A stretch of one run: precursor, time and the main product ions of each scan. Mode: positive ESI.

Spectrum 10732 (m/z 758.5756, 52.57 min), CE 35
strong (>30%): 478.365 496.301 502.474 617.571 630.441
medium (5-30%): 221.925 281.054 398.724 428.976 504.305 519.903 554.117 573.339 575.666 596.273 660.236 695.244 741.776

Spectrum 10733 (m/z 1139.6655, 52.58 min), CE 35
strong (>30%): 1081.585 1121.552
weak (<5%): 1010.511 1082.627

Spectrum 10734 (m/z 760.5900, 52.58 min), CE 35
strong (>30%): 504.349 547.182
medium (5-30%): 283.258 453.407 478.418 479.564 496.261 502.701 503.375 531.179 553.913 587.480 619.529 696.831 701.484 742.535 743.606 746.406

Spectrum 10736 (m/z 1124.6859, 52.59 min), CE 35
strong (>30%): 1065.739 1066.619
medium (5-30%): 995.597 1105.554 1106.627
weak (<5%): 1038.596 1096.559

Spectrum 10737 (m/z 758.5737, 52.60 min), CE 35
strong (>30%): 270.179 478.411 496.292 502.231 502.942 543.331 555.982 583.704 615.250 617.607 663.866 717.576 737.110 738.088 740.638
medium (5-30%): 341.270 503.771 745.075

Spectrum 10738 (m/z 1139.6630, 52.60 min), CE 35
strong (>30%): 1081.521 1121.581

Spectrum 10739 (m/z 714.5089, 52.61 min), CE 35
strong (>30%): 573.417

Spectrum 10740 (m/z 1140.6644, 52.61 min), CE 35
strong (>30%): 1081.541 1082.577 1122.606
medium (5-30%): 1121.721

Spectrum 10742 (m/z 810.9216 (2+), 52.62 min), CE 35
strong (>30%): 679.852 680.508 736.285 736.997 1164.514
medium (5-30%): 665.840 666.581 722.327 723.132 727.694 787.820 788.512 793.174 1065.514 1066.560 1165.484 1221.498 1222.422

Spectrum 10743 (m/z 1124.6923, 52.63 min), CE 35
strong (>30%): 1065.640 1066.600
medium (5-30%): 995.576 1105.650 1106.605

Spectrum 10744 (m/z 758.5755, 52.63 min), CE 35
strong (>30%): 281.329 478.521 496.398 502.002 575.341
medium (5-30%): 380.076 445.002 463.136 502.780 504.456 516.337 618.539 631.059 695.639 696.952 701.150 735.062 740.766

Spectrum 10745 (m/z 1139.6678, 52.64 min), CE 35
strong (>30%): 1081.514 1121.553
weak (<5%): 1010.513 1082.578

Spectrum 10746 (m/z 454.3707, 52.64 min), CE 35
strong (>30%): 144.071
medium (5-30%): 142.990 158.150 408.499 436.336

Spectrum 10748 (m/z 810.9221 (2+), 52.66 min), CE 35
strong (>30%): 736.577
medium (5-30%): 665.949 679.880 680.501 722.315 723.184 737.376 787.797 788.525 793.146 1065.424 1164.526 1165.523 1221.456 1222.608
weak (<5%): 666.713 1066.656 1166.569

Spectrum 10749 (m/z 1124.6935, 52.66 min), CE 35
strong (>30%): 1066.597
medium (5-30%): 995.585 1065.763 1106.598

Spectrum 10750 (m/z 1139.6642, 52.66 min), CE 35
strong (>30%): 1081.578 1121.593

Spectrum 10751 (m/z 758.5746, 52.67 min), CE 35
strong (>30%): 320.991 496.445 502.456 691.537
medium (5-30%): 249.028 269.337 327.077 338.096 408.381 479.489 501.154 504.313 547.188 575.667 591.175 617.960 717.550 742.582

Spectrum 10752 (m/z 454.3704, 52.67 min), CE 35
strong (>30%): 408.376 436.387
medium (5-30%): 146.166 149.162 158.138 425.172 429.416 437.361
weak (<5%): 256.032

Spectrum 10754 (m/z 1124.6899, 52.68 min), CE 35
strong (>30%): 1066.604
medium (5-30%): 995.672 1065.745 1106.500
weak (<5%): 1038.652 1067.529 1096.475

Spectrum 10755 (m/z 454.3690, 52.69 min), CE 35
strong (>30%): 144.075
medium (5-30%): 158.002 408.349 436.384

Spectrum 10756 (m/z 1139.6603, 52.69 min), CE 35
strong (>30%): 1081.538 1121.537

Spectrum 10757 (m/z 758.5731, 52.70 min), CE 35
strong (>30%): 281.110 478.363 502.365
medium (5-30%): 267.096 438.653 493.440 496.477 553.293 571.530 575.466 593.519 617.211 630.442 693.415 707.934 712.211 726.666 739.900

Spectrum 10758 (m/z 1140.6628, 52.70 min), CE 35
strong (>30%): 1081.602 1082.570 1121.540 1122.539
weak (<5%): 1011.530

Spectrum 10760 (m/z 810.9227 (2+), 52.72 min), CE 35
strong (>30%): 680.081 736.560
medium (5-30%): 665.985 722.566 737.458 788.089 793.229 1065.474 1164.498 1165.523
weak (<5%): 681.078 1221.485 1222.529

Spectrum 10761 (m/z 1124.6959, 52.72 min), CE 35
strong (>30%): 1066.576
medium (5-30%): 995.579 1065.784 1106.628

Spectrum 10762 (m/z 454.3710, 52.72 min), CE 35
strong (>30%): 144.073
medium (5-30%): 143.167 158.111 342.332 408.418 436.424

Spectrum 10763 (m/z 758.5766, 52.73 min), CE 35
strong (>30%): 322.301 428.961 478.567 496.166 502.460 503.468 504.317 533.256 553.688 571.220 617.533 640.692 705.383 709.506
medium (5-30%): 432.789 575.211 630.050 712.122

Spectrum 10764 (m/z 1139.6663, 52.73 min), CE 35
strong (>30%): 1081.554 1121.545

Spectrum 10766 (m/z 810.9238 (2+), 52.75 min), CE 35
strong (>30%): 736.564
medium (5-30%): 666.045 679.800 680.523 722.541 737.387 787.831 788.552 793.402 1065.411 1164.534 1165.572 1221.537
weak (<5%): 1066.404

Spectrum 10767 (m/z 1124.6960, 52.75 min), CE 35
strong (>30%): 1066.608
medium (5-30%): 995.572 1065.731 1067.640 1106.506

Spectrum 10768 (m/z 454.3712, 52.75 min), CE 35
strong (>30%): 144.091
medium (5-30%): 143.078 408.444 436.353
weak (<5%): 158.069

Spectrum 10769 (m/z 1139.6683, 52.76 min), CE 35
strong (>30%): 1081.543 1121.537

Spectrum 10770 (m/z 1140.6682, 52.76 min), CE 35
strong (>30%): 1081.637 1082.550 1121.570 1122.560
weak (<5%): 1010.529

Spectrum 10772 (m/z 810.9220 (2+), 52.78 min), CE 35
strong (>30%): 680.033 736.386 736.994
medium (5-30%): 666.060 680.915 722.328 722.971 727.562 787.803 788.598 793.085 801.837 1065.424 1066.452 1164.500 1165.542 1221.455 1222.599

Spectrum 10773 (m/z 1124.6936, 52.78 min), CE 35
strong (>30%): 1066.564
medium (5-30%): 995.510 1065.645 1106.643
weak (<5%): 1038.615

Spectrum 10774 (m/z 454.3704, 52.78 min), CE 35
strong (>30%): 144.085
medium (5-30%): 158.122 408.369 436.455

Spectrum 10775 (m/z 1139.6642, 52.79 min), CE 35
strong (>30%): 1081.562 1121.552
weak (<5%): 1010.584

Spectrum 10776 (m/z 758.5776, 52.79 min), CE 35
strong (>30%): 281.206 341.130 428.794 436.877 473.754 478.544 496.248 501.131 502.543 504.442 586.362 595.077 634.255 740.846 742.836
medium (5-30%): 325.161 479.520 695.779

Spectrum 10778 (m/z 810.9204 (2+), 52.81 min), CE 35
strong (>30%): 679.820 680.488 736.279 737.001
medium (5-30%): 665.913 666.709 722.415 723.032 787.902 788.620 793.113 794.045 1065.393 1066.431 1164.526 1165.545 1221.531 1222.561

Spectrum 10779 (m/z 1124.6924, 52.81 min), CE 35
strong (>30%): 1066.592
medium (5-30%): 995.563 1065.681 1106.655
weak (<5%): 1038.580 1105.875

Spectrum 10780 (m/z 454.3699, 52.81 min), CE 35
strong (>30%): 144.086
medium (5-30%): 143.129 408.455 436.348

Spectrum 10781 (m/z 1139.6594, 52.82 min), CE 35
strong (>30%): 1081.568 1121.590
weak (<5%): 1010.465

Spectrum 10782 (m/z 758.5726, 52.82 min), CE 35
strong (>30%): 281.161 298.854 319.862 450.341 478.339 496.299 501.610 502.393 553.315 629.523
medium (5-30%): 249.168 419.440 573.321 596.687 617.542 618.156 660.469 698.911

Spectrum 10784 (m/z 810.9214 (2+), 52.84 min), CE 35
strong (>30%): 679.869 680.490 736.294 736.936
medium (5-30%): 666.033 722.328 723.075 727.777 787.885 788.525 793.109 794.026 994.435 1065.406 1164.536 1165.540 1221.515 1222.534

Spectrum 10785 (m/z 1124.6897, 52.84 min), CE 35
strong (>30%): 1065.746 1066.626
medium (5-30%): 995.569 1105.685 1106.635

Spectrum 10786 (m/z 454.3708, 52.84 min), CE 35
strong (>30%): 144.113
medium (5-30%): 158.175 408.372 436.409

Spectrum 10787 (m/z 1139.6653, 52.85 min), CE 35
strong (>30%): 1081.519 1121.536

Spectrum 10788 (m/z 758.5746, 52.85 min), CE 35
strong (>30%): 280.974 478.431 496.410 502.314 630.129 741.431
medium (5-30%): 319.361 355.299 435.285 521.460 596.239 611.280 616.694 617.544 637.606 660.633 671.764 681.511

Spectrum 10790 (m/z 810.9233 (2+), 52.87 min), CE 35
strong (>30%): 680.084 736.554
medium (5-30%): 665.798 666.514 722.537 737.392 788.061 793.613 1065.391 1164.449 1165.529 1221.509
weak (<5%): 681.004 727.873

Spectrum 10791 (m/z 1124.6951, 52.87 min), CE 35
strong (>30%): 1065.744 1066.653
medium (5-30%): 995.533 1105.880 1106.672

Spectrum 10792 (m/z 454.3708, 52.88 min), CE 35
strong (>30%): 144.130
medium (5-30%): 142.960 158.130 408.465 436.504

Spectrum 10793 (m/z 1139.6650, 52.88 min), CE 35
strong (>30%): 1081.521 1121.615

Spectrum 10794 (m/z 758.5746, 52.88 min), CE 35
strong (>30%): 478.358 502.152 502.919 504.358 596.348 617.525 630.358 684.572 715.210 742.690
medium (5-30%): 253.188 281.105 351.344 382.446 496.375 629.279 698.734 743.718

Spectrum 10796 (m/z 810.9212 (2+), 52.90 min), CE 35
strong (>30%): 679.827 680.430 736.291 737.061 1164.541
medium (5-30%): 666.020 722.663 727.731 788.179 792.851 793.612 994.404 1065.399 1066.449 1165.488 1221.458 1222.433
weak (<5%): 801.943

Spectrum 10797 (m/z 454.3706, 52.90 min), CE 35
strong (>30%): 144.191
medium (5-30%): 158.096 408.422 436.381

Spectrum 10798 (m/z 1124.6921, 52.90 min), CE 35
strong (>30%): 1066.598
medium (5-30%): 995.553 1065.696 1106.662
weak (<5%): 1038.661 1067.584 1105.746

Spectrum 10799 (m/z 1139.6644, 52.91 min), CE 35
strong (>30%): 1081.556 1121.586

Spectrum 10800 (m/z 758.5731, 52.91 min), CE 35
strong (>30%): 292.136 478.340 502.335 615.627 617.847
medium (5-30%): 281.090 447.544 496.324 503.425 543.591 575.461 595.841 617.032 630.532 631.356 668.935 712.417 740.430

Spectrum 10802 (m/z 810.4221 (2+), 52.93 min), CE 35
strong (>30%): 680.057 736.565
medium (5-30%): 666.060 722.601 727.677 737.401 788.071 793.557 1065.463 1164.470 1165.468 1221.483
weak (<5%): 680.936 1066.494 1222.487

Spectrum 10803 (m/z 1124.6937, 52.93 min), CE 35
strong (>30%): 1065.564 1066.562
medium (5-30%): 995.664 1105.659 1106.628

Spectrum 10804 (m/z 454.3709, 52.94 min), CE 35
strong (>30%): 144.148
medium (5-30%): 143.004 158.179 408.338 436.441

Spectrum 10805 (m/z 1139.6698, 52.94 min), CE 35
strong (>30%): 1081.550 1121.564
medium (5-30%): 1082.425
weak (<5%): 1010.526

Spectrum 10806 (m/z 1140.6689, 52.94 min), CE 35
strong (>30%): 1081.623 1082.570 1121.591 1122.595

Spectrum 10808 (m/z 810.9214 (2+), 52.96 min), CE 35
strong (>30%): 736.556
medium (5-30%): 665.806 666.464 679.788 680.453 722.615 737.523 788.153 793.136 1065.489 1164.476 1165.494 1221.565
weak (<5%): 727.507 794.110 994.477

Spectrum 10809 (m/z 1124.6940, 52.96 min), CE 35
strong (>30%): 1066.516
medium (5-30%): 995.560 1106.624
weak (<5%): 1067.585

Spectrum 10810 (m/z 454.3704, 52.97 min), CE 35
strong (>30%): 144.088
medium (5-30%): 143.125 158.126 408.427 436.407

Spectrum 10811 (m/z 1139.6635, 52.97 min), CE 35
strong (>30%): 1081.553 1121.557

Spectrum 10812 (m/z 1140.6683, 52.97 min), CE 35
strong (>30%): 1082.603 1122.564
medium (5-30%): 1081.578 1121.749

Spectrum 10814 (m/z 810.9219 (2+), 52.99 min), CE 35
strong (>30%): 679.822 736.551
medium (5-30%): 666.031 680.516 722.316 723.094 737.418 788.030 793.207 1065.438 1164.517 1165.540 1221.513
weak (<5%): 727.677 793.975 1066.459

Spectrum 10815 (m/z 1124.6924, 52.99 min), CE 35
strong (>30%): 1066.595
medium (5-30%): 995.570 1065.750 1106.612
weak (<5%): 1105.785

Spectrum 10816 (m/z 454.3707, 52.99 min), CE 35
strong (>30%): 144.187
medium (5-30%): 143.140 158.088 408.474 436.439

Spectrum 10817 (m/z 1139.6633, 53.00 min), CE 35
strong (>30%): 1081.513 1121.573
weak (<5%): 1053.575 1082.515

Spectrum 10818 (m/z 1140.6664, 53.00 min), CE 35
strong (>30%): 1081.508 1082.531 1122.576
medium (5-30%): 1121.672
weak (<5%): 1011.522

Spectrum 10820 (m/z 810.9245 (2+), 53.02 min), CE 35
strong (>30%): 736.555
medium (5-30%): 666.064 679.805 680.477 722.552 737.384 787.911 788.601 793.139 1065.412 1164.511 1165.548 1221.569
weak (<5%): 727.664 793.873 994.456

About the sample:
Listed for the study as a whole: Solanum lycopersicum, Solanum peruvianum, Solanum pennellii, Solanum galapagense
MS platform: LTQ-FT (Thermo Fisher Scientific)
Sample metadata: cultivar: Micro-Tom; tissue: fruit; organism: Solanum lycopersicum
Dataset: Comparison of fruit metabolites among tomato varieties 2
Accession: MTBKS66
